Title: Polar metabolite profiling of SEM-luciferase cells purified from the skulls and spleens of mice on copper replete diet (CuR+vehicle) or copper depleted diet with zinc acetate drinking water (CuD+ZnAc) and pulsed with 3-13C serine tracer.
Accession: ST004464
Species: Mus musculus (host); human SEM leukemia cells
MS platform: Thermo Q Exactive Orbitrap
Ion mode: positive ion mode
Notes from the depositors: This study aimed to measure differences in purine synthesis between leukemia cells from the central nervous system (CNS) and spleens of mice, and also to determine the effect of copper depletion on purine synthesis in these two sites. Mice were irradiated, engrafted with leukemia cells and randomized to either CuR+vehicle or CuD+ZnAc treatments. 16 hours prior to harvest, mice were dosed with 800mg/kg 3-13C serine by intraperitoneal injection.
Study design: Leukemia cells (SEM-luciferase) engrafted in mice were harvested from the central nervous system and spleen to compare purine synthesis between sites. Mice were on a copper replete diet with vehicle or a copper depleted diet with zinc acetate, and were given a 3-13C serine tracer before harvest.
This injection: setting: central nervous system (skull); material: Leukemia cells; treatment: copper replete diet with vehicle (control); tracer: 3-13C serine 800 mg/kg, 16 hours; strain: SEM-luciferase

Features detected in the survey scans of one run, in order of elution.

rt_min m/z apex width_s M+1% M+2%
5.25 158.117 2.0e5 28 - -
5.25 362.141 1.1e5 12 - -
5.25 283.180 1.1e5 9 - -
5.27 112.050 8.3e5 22 - -
5.27 244.087 5.9e5 20 - -
5.27 90.055 4.3e5 30 - -
5.27 815.434 2.4e5 21 - -
5.27 130.061 1.7e5 30 - -
5.27 134.081 1.5e5 25 - -
5.27 120.060 1.4e5 13 - -
5.29 224.110 1.8e5 20 - -
5.29 774.568 1.3e5 15 - -
5.29 244.148 1.1e5 10 - -
5.31 143.081 6.5e5 36 - -
5.31 219.054 1.6e5 10 - -
5.31 130.163 1.3e5 14 - -
5.33 72.044 3.7e5 40 - -
5.33 306.087 2.2e5 17 - -
5.33 314.170 1.3e5 23 - -
5.35 84.044 5.7e5 40 - -
5.35 159.076 2.2e5 21 - -
5.35 254.102 2.2e5 57 - -
5.35 130.153 1.8e5 16 - -
5.35 246.164 1.2e5 17 - -
5.37 188.127 1.5e5 20 - -
5.37 255.200 1.4e5 14 - -
5.37 196.096 1.3e5 35 - -
5.38 141.065 4.6e5 25 - -
5.38 118.052 2.5e5 8 - -
5.38 267.188 1.5e5 38 - -
5.38 792.572 1.4e5 15 - -
5.38 528.369 1.2e5 14 - -
5.38 747.575 1.1e5 9 - -
5.40 103.058 8.9e5 30 10 -
5.40 198.086 1.8e5 44 - -
5.42 116.143 1.4e5 41 - -
5.42 206.163 1.3e5 13 - -
5.44 283.180 1.2e5 24 - -
5.48 751.378 1.2e5 28 - -
5.50 258.210 1.1e5 9 - -
5.52 202.070 1.3e5 12 - -
5.52 752.374 1.2e5 32 - -
5.52 146.044 1.1e5 25 - -
5.52 147.091 1.1e5 18 - -
5.54 74.023 2.7e5 21 - -
5.54 750.375 2.3e5 44 - -
5.54 210.059 1.9e5 23 - -
5.54 235.908 1.3e5 20 - -
5.54 233.910 1.2e5 28 - -
5.56 219.094 5.5e5 62 - -
5.56 160.017 1.7e5 18 - -
5.56 166.071 1.6e5 25 - -
5.56 162.008 1.5e5 32 - -
5.58 204.085 8.6e5 49 - -
5.58 192.049 5.8e5 23 - -
5.58 84.080 4.9e5 18 - -
5.58 182.189 4.5e5 46 - -
5.58 186.075 4.3e5 47 - -
5.58 152.056 3.9e5 17 - -
5.58 176.127 2.7e5 33 - -
5.58 211.178 1.5e5 44 - -
5.58 73.076 1.5e5 14 - -
5.60 410.051 8.3e5 5 - -
5.60 233.072 7.0e5 10 - -
5.60 294.072 5.4e5 6 - -
5.60 276.062 5.1e5 6 - -
5.60 428.059 4.5e5 10 - -
5.60 240.045 2.9e5 10 - -
5.60 383.074 2.7e5 8 - -
5.60 275.079 2.7e5 10 - -
5.60 112.086 1.8e5 13 - -
5.60 349.071 1.7e5 7 - -
5.60 250.086 1.6e5 43 - -
5.60 215.064 1.3e5 33 - -
5.60 76.075 1.1e5 29 - -
5.62 124.099 1.3e6 7 - -
5.63 386.143 1.2e5 18 - -
5.63 163.132 1.1e5 22 - -
5.65 95.060 1.3e5 35 - -
5.67 122.071 1.4e5 25 - -
5.67 139.050 1.1e5 8 - -
5.67 290.231 1.1e5 23 - -
5.67 84.063 1.1e5 21 - -
5.69 450.907 5.9e5 22 20 15
5.69 185.164 2.9e5 23 - -
5.69 134.117 2.6e5 16 - -
5.69 545.997 2.3e5 8 - -
5.69 126.054 2.2e5 45 - -
5.69 151.096 1.1e5 12 - -
5.69 846.412 1.1e5 12 - -
5.69 157.133 1.1e5 46 - -
5.71 282.110 7.2e5 17 18 -
5.71 160.132 4.3e5 24 - -
5.71 244.073 1.8e5 23 - -
5.71 123.096 1.5e5 16 - -
5.71 709.458 1.3e5 23 - -
5.71 234.072 1.3e5 24 - -
5.73 466.878 1.4e5 18 - -
5.73 262.084 1.1e5 31 - -
5.75 118.082 5.0e5 15 - -
5.75 118.094 2.0e5 10 - -
5.75 328.991 1.2e5 62 - -
5.75 205.117 1.1e5 45 - -
5.77 118.052 2.1e5 12 - -
5.81 299.150 1.1e5 45 - -
5.85 118.081 6.9e5 37 - -
5.85 77.091 6.7e5 25 - -
5.85 128.143 2.8e5 13 - -
5.85 136.042 2.5e5 39 - -
5.85 780.496 1.6e5 15 - -
5.85 439.356 1.3e5 26 - -
5.85 96.080 1.3e5 26 - -
5.85 520.299 1.2e5 8 - -
5.86 836.885 1.4e6 15 35 25
5.86 119.016 9.9e5 40 - -
5.86 410.051 5.8e5 9 - -
5.86 428.059 5.0e5 11 - -
5.86 333.007 2.3e5 18 - -
5.86 621.950 1.9e5 10 - -
5.86 179.063 1.6e5 67 - -
5.86 261.123 1.4e5 53 - -
5.86 513.052 1.2e5 29 - -
5.86 196.096 1.1e5 14 - -
5.86 125.090 1.1e5 32 - -
5.86 702.503 1.1e5 7 - -
5.88 103.131 1.2e6 15 - -
5.88 116.103 7.5e5 13 - -
5.88 116.036 6.0e5 11 - -
5.88 852.860 3.8e5 14 - -
5.88 543.981 3.2e5 14 - -
5.88 242.218 1.6e5 22 - -
5.88 489.332 1.6e5 22 - -
5.88 433.306 1.5e5 26 - -
5.88 174.127 1.4e5 54 - -
5.88 500.341 1.3e5 15 - -
5.88 221.014 1.3e5 17 - -
5.88 213.158 1.2e5 21 - -
5.88 158.164 1.1e5 38 - -
5.90 159.112 3.7e5 32 - -
5.90 199.000 1.7e5 23 - -
5.90 764.542 1.5e5 18 - -
5.90 149.117 1.1e5 26 - -
5.92 116.064 8.2e5 13 - -
5.92 858.868 1.5e5 9 - -
5.94 854.858 1.8e5 14 - -
5.94 429.263 1.4e5 18 - -
5.94 119.085 1.4e5 15 - -
5.94 929.970 1.2e5 9 - -
5.94 116.046 1.2e5 6 - -
5.94 150.112 1.1e5 6 - -
5.96 286.023 4.2e5 30 - -
5.96 116.079 2.9e5 30 - -
5.96 512.009 2.6e5 13 - -
5.96 288.019 1.6e5 23 - -
5.96 443.279 1.4e5 20 - -
5.96 191.164 1.1e5 8 - -
5.98 118.122 3.2e5 14 - -
5.98 85.028 1.1e5 17 - -
6.00 116.037 9.0e5 22 - -
6.00 116.105 7.7e5 20 - -
6.00 248.118 2.4e5 15 - -
6.00 404.097 2.1e5 28 - -
6.00 267.101 1.7e5 6 - -
6.00 483.379 1.4e5 30 - -
6.02 116.076 1.3e6 20 - -
6.02 226.119 7.9e5 18 - -
6.02 117.077 3.8e5 8 - -
6.02 231.093 2.9e5 15 - -
6.02 280.081 2.7e5 10 - -
6.02 260.189 2.6e5 41 - -
6.02 533.991 2.2e5 21 - -
6.02 808.115 2.1e5 11 - -
6.02 247.134 1.5e5 10 - -
6.04 116.103 1.1e6 20 - -
6.04 258.101 1.0e6 13 13 -
6.04 130.049 8.1e5 15 - -
6.04 238.070 3.8e5 14 - -
6.04 123.055 2.4e5 18 - -
6.04 359.139 1.8e5 10 - -
6.04 392.126 1.8e5 8 - -
6.04 119.092 1.3e5 20 - -
6.06 168.068 1.1e6 17 - -
6.06 358.144 3.0e5 11 - -
6.06 439.075 2.7e5 8 - -
6.06 116.080 2.6e5 11 - -
6.06 444.118 2.5e5 7 - -
6.06 372.157 2.1e5 9 - -
6.06 636.007 2.0e5 8 - -
6.06 187.070 1.6e5 7 - -
6.06 184.180 1.6e5 15 - -
6.06 116.092 1.6e5 13 - -
6.06 116.048 1.6e5 11 - -
6.06 375.168 1.5e5 7 - -
6.06 266.067 1.5e5 8 - -
6.06 442.338 1.1e5 30 - -
6.08 116.062 6.2e5 15 - -
6.08 116.077 6.1e5 29 - -
6.08 228.083 5.9e5 14 - -
6.08 247.123 4.2e5 15 - -
6.08 366.986 3.5e5 11 - -
6.08 281.104 3.3e5 11 - -
6.08 176.091 1.7e5 8 - -
6.08 467.355 1.7e5 29 - -
6.08 124.039 1.3e5 63 - -
6.08 473.195 1.3e5 9 - -
6.08 175.071 1.2e5 8 - -
6.08 127.050 1.1e5 7 - -
6.09 304.138 1.5e6 13 17 -
6.09 283.123 8.3e5 15 - -
6.09 373.152 5.4e5 11 - -
6.09 310.164 2.4e5 10 - -
6.09 156.065 1.7e5 16 - -
6.09 196.036 1.6e5 9 - -
6.11 139.050 1.3e6 13 - -
6.11 244.087 6.0e5 14 - -
6.11 172.060 3.5e5 14 - -
6.11 159.076 3.5e5 15 - -
6.11 146.026 2.9e5 9 - -
6.11 217.079 2.4e5 18 - -
6.11 167.081 2.1e5 24 - -
6.11 98.984 1.9e5 16 - -
6.11 435.194 1.9e5 11 - -
6.11 140.010 1.7e5 14 - -
6.11 411.355 1.3e5 49 - -
6.11 91.714 1.2e5 9 - -
6.11 88.039 1.2e5 6 - -
6.13 157.060 1.2e6 13 - -
6.13 537.970 8.3e5 13 32 -
6.13 275.079 6.6e5 13 - -
6.13 261.137 4.4e5 10 - -
6.13 75.075 4.2e5 22 - -
6.13 187.107 4.0e5 14 - -
6.13 578.118 3.0e5 11 - -
6.13 303.071 3.0e5 8 - -
6.13 190.107 2.9e5 15 - -
6.13 469.370 2.7e5 23 - -
6.13 367.052 2.6e5 11 - -
6.13 158.026 2.6e5 11 - -
6.13 249.102 2.6e5 14 - -
6.13 363.075 2.3e5 9 - -
6.13 174.075 2.1e5 10 - -
6.13 384.168 2.0e5 9 - -
6.15 778.485 1.0e6 21 51 -
6.15 463.062 8.7e5 11 - -
6.15 955.317 8.1e5 13 51 33
6.15 501.360 7.4e5 17 31 -
6.15 457.085 7.4e5 13 - -
6.15 157.096 7.1e5 25 - -
6.15 152.037 6.2e5 8 - -
6.15 217.115 6.2e5 11 - -
6.15 270.066 5.8e5 10 - -
6.15 338.120 5.7e5 10 - -
6.15 118.082 5.5e5 6 - -
6.15 202.070 4.9e5 21 - -
6.15 121.081 4.6e5 17 - -
6.15 343.243 3.9e5 39 - -
6.15 203.102 3.4e5 15 - -
6.15 176.991 3.2e5 8 - -
6.15 141.138 3.1e5 94 - -
6.15 231.129 3.0e5 20 - -
6.15 221.089 2.9e5 11 - -
6.15 480.086 2.7e5 15 - -
6.15 395.075 2.7e5 25 - -
6.15 506.224 2.7e5 85 - -
6.15 147.047 2.4e5 11 - -
6.15 172.036 2.3e5 9 - -
6.15 424.341 2.3e5 25 - -
6.15 485.041 2.1e5 7 - -
6.15 658.475 1.7e5 75 - -
6.17 322.063 1.1e6 18 - -
6.17 189.122 9.2e5 10 - -
6.17 160.096 6.4e5 17 - -
6.17 350.961 4.9e5 11 - -
6.17 289.063 4.8e5 15 - -
6.17 442.074 4.4e5 10 - -
6.17 359.237 3.8e5 18 - -
6.17 192.086 3.7e5 13 - -
6.17 176.037 3.7e5 11 - -
6.17 384.134 3.4e5 20 - -
6.17 514.280 3.4e5 28 - -
6.17 734.535 3.4e5 54 - -
6.17 813.587 3.3e5 75 - -
6.17 268.077 3.0e5 14 - -
6.17 221.014 2.9e5 9 - -
6.17 158.080 2.6e5 20 - -
6.17 366.033 2.1e5 6 - -
6.17 255.200 2.0e5 16 - -
6.17 180.101 2.0e5 10 - -
6.17 348.054 1.7e5 10 - -
6.17 702.504 1.6e5 5 - -
6.17 75.099 1.5e5 13 - -
6.19 314.111 5.3e5 10 - -
6.19 183.028 4.0e5 15 - -
6.19 186.112 3.0e5 14 - -
6.19 746.571 2.5e5 31 - -
6.19 257.071 2.2e5 31 - -
6.19 159.091 2.0e5 13 - -
6.19 247.082 1.9e5 31 - -
6.19 192.074 1.8e5 29 - -
6.19 156.101 1.8e5 18 - -
6.19 834.570 1.8e5 10 - -
6.21 182.087 7.0e5 14 - -
6.21 219.016 5.0e5 16 - -
6.21 263.080 3.3e5 6 - -
6.21 173.044 2.6e5 17 - -
6.21 837.590 1.5e5 9 - -
6.21 268.096 1.4e5 29 - -
6.23 262.121 7.0e5 11 - -
6.23 146.980 7.0e5 47 - -
6.23 112.086 6.1e5 22 - -
6.23 126.102 5.9e5 14 - -
6.23 101.070 5.7e5 7 - -
6.23 225.084 4.2e5 13 - -
6.23 263.083 4.1e5 10 - -
6.23 143.081 3.2e5 31 - -
6.23 219.131 3.1e5 18 - -
6.23 152.047 2.5e5 29 - -
6.23 417.186 2.5e5 11 - -
6.23 166.097 1.9e5 8 - -
6.25 191.104 1.3e6 11 - -
6.25 171.089 7.5e5 11 - -
6.25 81.044 5.5e5 225 - -
6.25 206.079 3.9e5 18 - -
6.25 171.074 3.6e5 10 - -
6.25 223.104 3.6e5 13 - -
6.25 301.041 3.5e5 24 - -
6.25 91.054 3.4e5 10 - -
6.25 203.065 2.7e5 29 - -
6.25 702.978 2.7e5 18 - -
6.25 357.197 2.4e5 29 - -
6.25 109.075 2.1e5 13 - -
6.25 358.351 2.0e5 9 - -
6.25 175.147 1.8e5 11 - -
6.25 233.910 1.6e5 11 - -
6.25 185.043 1.6e5 8 - -
6.27 227.052 1.4e6 23 12 -
6.27 121.064 1.1e6 9 - -
6.27 261.053 1.1e6 29 23 40
6.27 127.075 7.0e5 14 - -
6.27 812.582 6.3e5 30 - -
6.27 156.074 5.7e5 10 - -
6.27 782.536 5.5e5 37 57 -
6.27 173.081 4.1e5 14 - -
6.27 808.553 4.1e5 52 - -
6.27 278.077 3.8e5 34 - -
6.27 113.023 3.5e5 23 - -
6.27 769.525 3.1e5 18 - -
6.27 723.479 2.8e5 85 - -
6.27 382.115 2.7e5 25 - -
6.27 140.126 2.6e5 30 - -
6.27 103.054 2.4e5 13 - -
6.27 746.534 2.1e5 15 - -
6.27 380.317 2.0e5 17 - -
6.27 452.110 1.8e5 11 - -
6.27 179.063 1.4e5 13 - -
6.27 84.508 1.4e5 8 - -
6.29 130.067 8.6e5 16 - -
6.29 197.043 8.3e5 18 - -
6.29 279.061 7.2e5 17 - -
6.29 703.541 7.0e5 53 - -
6.29 143.154 6.9e5 88 - -
6.29 454.151 5.3e5 11 - -
6.29 183.077 5.3e5 17 - -
6.29 428.106 4.0e5 8 - -
6.29 116.106 3.1e5 17 - -
6.29 95.049 2.7e5 11 - -
6.29 95.060 2.5e5 21 - -
6.29 468.360 2.3e5 94 - -
6.29 879.440 2.0e5 11 - -
6.29 294.106 1.9e5 9 - -
6.29 71.938 1.8e5 65 - -
6.30 124.047 9.3e5 15 - -
6.30 308.122 6.8e5 23 - -
6.30 224.055 6.0e5 17 - -
6.30 182.091 4.2e5 7 - -
6.30 708.455 3.9e5 40 - -
6.30 141.018 3.3e5 22 - -
6.30 226.042 3.1e5 9 - -
6.30 164.070 2.9e5 23 - -
6.30 182.146 2.8e5 11 - -
6.30 155.033 2.8e5 13 - -
6.30 301.020 2.6e5 16 - -
6.30 107.049 2.5e5 11 - -
6.30 182.014 2.5e5 11 - -
6.30 815.434 1.9e5 10 - -
6.30 245.188 1.7e5 10 - -
6.30 196.096 1.7e5 9 - -
6.32 120.052 6.2e5 13 - -
6.32 269.032 5.0e5 15 - -
6.32 142.095 4.4e5 13 - -
6.32 260.069 3.0e5 28 - -
6.32 172.096 2.7e5 34 - -
6.32 144.096 2.4e5 13 - -
6.32 162.008 2.3e5 11 - -
6.32 750.375 2.3e5 33 - -
6.32 91.713 2.2e5 42 - -
6.32 247.160 2.1e5 87 - -
6.32 310.099 1.9e5 9 - -
6.34 209.042 9.0e5 28 - -
6.34 116.067 7.6e5 7 - -
